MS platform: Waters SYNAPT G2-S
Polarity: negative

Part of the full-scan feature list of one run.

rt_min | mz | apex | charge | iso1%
8.28 | 268.157 | 5.6e3 | - | -
8.28 | 256.063 | 5.2e3 | - | -
8.28 | 544.251 | 4.9e3 | - | -
8.28 | 555.030 | 4.8e3 | - | -
8.28 | 557.209 | 4.6e3 | - | -
8.28 | 258.993 | 3.4e3 | - | -
8.28 | 303.055 | 3.2e3 | - | -
8.28 | 327.160 | 3.1e3 | - | -
8.30 | 489.216 | 2.2e4 | 1 | 29
8.30 | 687.248 | 1.4e4 | - | -
8.30 | 555.195 | 1.3e4 | - | -
8.30 | 749.241 | 1.1e4 | - | -
8.30 | 489.180 | 1.1e4 | - | -
8.30 | 273.986 | 1.1e4 | - | -
8.30 | 385.099 | 1.1e4 | - | -
8.30 | 273.150 | 1.1e4 | - | -
8.30 | 769.267 | 6.9e3 | - | -
8.30 | 313.146 | 6.8e3 | - | -
8.30 | 292.997 | 4.1e3 | - | -
8.32 | 329.177 | 3.0e4 | 1 | 24
8.32 | 1035.431 | 2.6e4 | 1 | 55
8.32 | 518.279 | 2.5e4 | 1 | 41
8.32 | 1179.534 | 2.4e4 | - | -
8.32 | 575.215 | 1.6e4 | - | -
8.32 | 1188.571 | 1.5e4 | - | -
8.32 | 965.297 | 1.2e4 | 1 | 55
8.32 | 778.303 | 1.2e4 | - | -
8.32 | 716.311 | 1.1e4 | - | -
8.32 | 1055.450 | 8.6e3 | - | -
8.32 | 469.174 | 5.9e3 | - | -
8.32 | 289.145 | 5.1e3 | - | -
8.32 | 404.177 | 4.6e3 | - | -
8.32 | 461.242 | 3.3e3 | - | -
8.34 | 405.052 | 1.8e4 | - | -
8.34 | 477.251 | 1.8e4 | - | -
8.34 | 485.079 | 1.5e4 | 1 | 25
8.34 | 530.266 | 6.1e3 | - | -
8.34 | 841.445 | 5.7e3 | - | -
8.34 | 829.321 | 5.5e3 | - | -
8.34 | 285.186 | 5.3e3 | - | -
8.34 | 643.153 | 4.7e3 | - | -
8.34 | 313.110 | 4.6e3 | - | -
8.34 | 358.135 | 3.9e3 | - | -
8.34 | 555.148 | 3.1e3 | - | -
8.35 | 341.126 | 2.7e4 | - | -
8.35 | 1053.423 | 2.4e4 | 1 | 53
8.35 | 325.097 | 2.2e4 | - | -
8.35 | 607.153 | 2.2e4 | 1 | 41
8.35 | 397.062 | 2.0e4 | 1 | 23
8.35 | 475.200 | 1.9e4 | - | -
8.35 | 605.199 | 1.7e4 | 1 | 31
8.35 | 364.099 | 1.5e4 | - | -
8.35 | 1001.481 | 1.2e4 | - | -
8.35 | 1157.399 | 1.1e4 | 1 | 57
8.35 | 396.085 | 6.0e3 | - | -
8.35 | 1179.379 | 5.9e3 | 1 | 63
8.35 | 581.160 | 5.9e3 | - | -
8.35 | 295.122 | 4.7e3 | - | -
8.35 | 1068.377 | 4.1e3 | - | -
8.35 | 469.083 | 3.7e3 | - | -
8.37 | 1015.465 | 2.5e4 | 1 | 55
8.37 | 692.294 | 9.6e3 | - | -
8.37 | 381.161 | 7.7e3 | - | -
8.37 | 1190.571 | 6.1e3 | - | -
8.37 | 461.148 | 6.0e3 | - | -
8.37 | 1069.383 | 5.5e3 | - | -
8.37 | 417.179 | 5.4e3 | - | -
8.37 | 425.093 | 4.8e3 | - | -
8.37 | 1056.457 | 3.4e3 | - | -
8.39 | 335.118 | 2.1e4 | 1 | 18
8.39 | 1007.532 | 2.0e4 | 1 | 56
8.39 | 435.163 | 1.7e4 | - | -
8.39 | 151.076 | 1.7e4 | - | -
8.39 | 957.459 | 9.1e3 | - | -
8.39 | 614.232 | 8.1e3 | - | -
8.39 | 165.128 | 7.3e3 | - | -
8.39 | 657.281 | 7.3e3 | - | -
8.39 | 665.250 | 6.2e3 | - | -
8.39 | 209.119 | 5.8e3 | - | -
8.39 | 445.024 | 4.3e3 | - | -
8.40 | 1181.550 | 2.6e4 | 1 | 62
8.40 | 201.113 | 2.4e4 | - | -
8.40 | 353.233 | 1.5e4 | - | -
8.40 | 565.185 | 1.1e4 | - | -
8.40 | 722.329 | 1.0e4 | - | -
8.40 | 265.058 | 1.0e4 | - | -
8.40 | 272.991 | 6.8e3 | - | -
8.40 | 307.133 | 6.6e3 | - | -
8.40 | 498.244 | 5.5e3 | - | -
8.40 | 835.368 | 5.2e3 | - | -
8.40 | 375.204 | 5.2e3 | - | -
8.40 | 821.311 | 5.1e3 | - | -
8.40 | 567.184 | 5.0e3 | - | -
8.42 | 551.264 | 3.1e4 | - | -
8.42 | 479.267 | 2.3e4 | - | -
8.42 | 337.134 | 1.8e4 | - | -
8.42 | 677.300 | 1.6e4 | - | -
8.42 | 291.161 | 1.5e4 | - | -
8.42 | 541.268 | 1.5e4 | - | -
8.42 | 709.289 | 1.2e4 | - | -
